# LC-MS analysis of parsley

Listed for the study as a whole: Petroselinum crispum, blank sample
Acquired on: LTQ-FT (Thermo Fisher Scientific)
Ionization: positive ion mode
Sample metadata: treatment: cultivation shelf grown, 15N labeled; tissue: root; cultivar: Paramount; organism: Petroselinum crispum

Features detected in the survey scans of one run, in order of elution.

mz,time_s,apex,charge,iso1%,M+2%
823.036,900,8.4e4,1,29,-
193.034,900,7.6e4,-,-,-
281.123,900,7.5e4,-,-,-
787.138,900,5.4e4,-,-,-
839.110,900,4.8e4,-,-,-
791.085,900,4.4e4,1,42,49
323.074,900,3.2e4,-,-,-
708.091,900,3.2e4,-,-,-
393.982,900,1.4e4,-,-,-
520.715,900,1.3e4,-,-,-
437.972,904,1.4e5,-,-,-
601.047,904,8.0e4,1,23,-
807.072,904,5.7e4,-,-,-
407.050,904,4.1e4,-,-,-
964.826,904,3.2e4,-,-,-
612.586,904,2.3e4,-,-,-
407.020,904,2.1e4,-,-,-
1127.642,904,2.0e4,-,-,-
562.070,904,1.9e4,-,-,-
560.322,904,1.9e4,-,-,-
629.016,904,1.6e4,-,-,-
508.083,909,4.6e4,-,-,-
621.059,909,3.8e4,-,-,-
516.068,909,3.5e4,2,44,-
308.020,909,2.8e4,-,-,-
215.016,909,2.4e4,-,-,-
436.983,909,1.9e4,-,-,-
809.155,909,1.5e4,-,-,-
209.102,909,1.4e4,-,-,-
238.092,909,1.4e4,-,-,-
552.176,913,7.8e4,-,-,-
615.124,913,6.9e4,1,40,-
524.100,913,5.3e4,2,45,-
412.068,913,2.9e4,-,-,-
418.155,913,2.5e4,-,-,-
287.980,913,1.8e4,-,-,-
747.090,913,1.5e4,-,-,-
329.006,913,1.3e4,-,-,-
429.029,913,1.2e4,-,-,-
553.174,918,1.1e5,-,-,-
646.067,918,4.6e4,-,-,-
781.095,918,3.9e4,-,-,-
419.151,918,3.3e4,-,-,-
780.088,918,2.5e4,-,-,-
645.074,918,2.3e4,-,-,-
316.055,918,2.0e4,-,-,-
417.196,918,1.8e4,-,-,-
631.102,918,1.5e4,-,-,-
455.048,922,1.2e5,1,20,10
617.113,922,8.4e4,1,22,-
855.169,922,7.3e4,1,33,-
532.135,922,4.0e4,-,-,-
365.105,922,2.7e4,-,-,-
543.132,922,2.5e4,-,-,-
522.204,922,2.4e4,-,-,-
894.287,922,2.0e4,-,-,-
383.079,922,1.8e4,-,-,-
227.125,922,1.7e4,-,-,-
614.738,922,1.7e4,-,-,-
749.153,922,1.5e4,-,-,-
439.083,922,1.3e4,-,-,-
226.128,922,1.2e4,-,-,-
663.142,927,5.6e4,1,28,-
702.264,927,4.4e4,-,-,-
523.200,927,2.6e4,-,-,-
557.120,927,2.6e4,-,-,-
637.120,927,2.0e4,-,-,-
599.147,927,1.7e4,-,-,-
704.278,927,1.5e4,-,-,-
771.150,927,1.3e4,-,-,-
339.141,927,1.1e4,-,-,-
723.194,932,4.4e4,-,-,-
915.223,932,2.4e4,-,-,-
605.132,932,1.5e4,-,-,-
591.066,932,1.4e4,-,-,-
425.086,932,1.2e4,-,-,-
247.057,932,1.2e4,-,-,-
588.061,937,4.1e4,-,-,-
559.108,937,2.4e4,-,-,-
915.213,937,1.9e4,1,30,-
797.160,937,1.1e4,-,-,-
501.101,945,1.5e4,-,-,-
491.187,949,3.6e4,1,22,-
397.041,949,2.3e4,-,-,-
351.013,964,1.9e4,-,-,-
531.063,968,3.5e4,-,-,-
959.675,973,1.1e4,-,-,-
379.966,982,2.9e4,-,-,-
530.055,982,1.4e4,-,-,-
293.008,988,3.3e4,-,-,-
322.969,988,2.5e4,-,-,-
380.974,988,1.5e4,-,-,-
321.961,993,3.2e4,-,-,-
1124.123,1006,1.1e4,-,-,-
614.740,1006,1.1e4,-,-,-
461.199,1010,2.6e4,-,-,-
318.987,1014,1.2e4,-,-,-
449.026,1029,1.5e4,-,-,-
311.110,1034,1.7e4,-,-,-
719.105,1034,1.1e4,-,-,-
